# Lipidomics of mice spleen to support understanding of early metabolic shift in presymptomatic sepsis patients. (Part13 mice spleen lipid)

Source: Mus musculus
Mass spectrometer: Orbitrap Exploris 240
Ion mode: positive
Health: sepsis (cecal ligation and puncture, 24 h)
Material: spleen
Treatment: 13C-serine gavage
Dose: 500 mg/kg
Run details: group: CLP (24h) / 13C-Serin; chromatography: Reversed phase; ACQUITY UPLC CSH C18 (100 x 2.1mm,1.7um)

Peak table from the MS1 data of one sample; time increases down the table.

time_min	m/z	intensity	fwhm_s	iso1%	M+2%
10.60	520.333	1.8e5	35	-	-
10.60	836.619	1.7e5	5	-	-
10.61	796.576	9.7e5	7	-	-
10.61	816.550	3.3e5	7	-	-
10.61	927.251	2.8e5	7	-	-
10.61	1072.231	2.7e5	4	-	-
10.61	610.625	2.1e5	9	-	-
10.62	282.905	3.4e5	159	-	-
10.62	954.281	2.2e5	3	-	-
10.64	926.262	2.8e5	15	-	-
10.64	350.892	2.2e5	157	-	-
10.65	820.623	6.3e5	14	57	-
10.65	668.618	1.8e5	5	-	-
10.66	372.102	2.0e5	70	-	-
10.66	426.343	1.8e5	8	-	-
10.70	541.538	2.4e5	9	31	-
10.71	1012.263	4.9e5	9	90	100
10.72	1043.292	1.7e5	7	59	35
10.73	540.535	5.1e5	10	-	-
10.73	1041.304	3.5e5	6	-	-
10.73	1015.263	3.0e5	8	-	-
10.75	744.591	4.5e5	14	-	-
10.79	745.594	1.8e5	19	-	-
10.88	822.637	1.2e6	15	53	14
10.88	862.252	5.2e5	10	-	-
10.88	864.250	3.5e5	10	58	-
10.89	775.604	6.3e5	22	31	-
10.89	742.573	3.2e5	12	43	-
10.89	876.268	1.7e5	11	-	-
10.90	855.150	2.0e5	11	86	79
10.91	863.252	4.7e5	10	-	-
10.91	766.536	4.4e5	11	-	-
10.91	817.193	1.8e5	11	76	60
10.92	774.601	1.3e6	23	-	-
10.92	836.617	6.5e5	13	55	-
10.93	747.566	2.3e5	11	-	-
10.95	771.572	2.3e5	15	-	-
10.96	767.538	2.0e5	11	-	-
10.96	1105.171	1.9e5	15	97	67
10.97	794.607	4.4e5	13	54	-
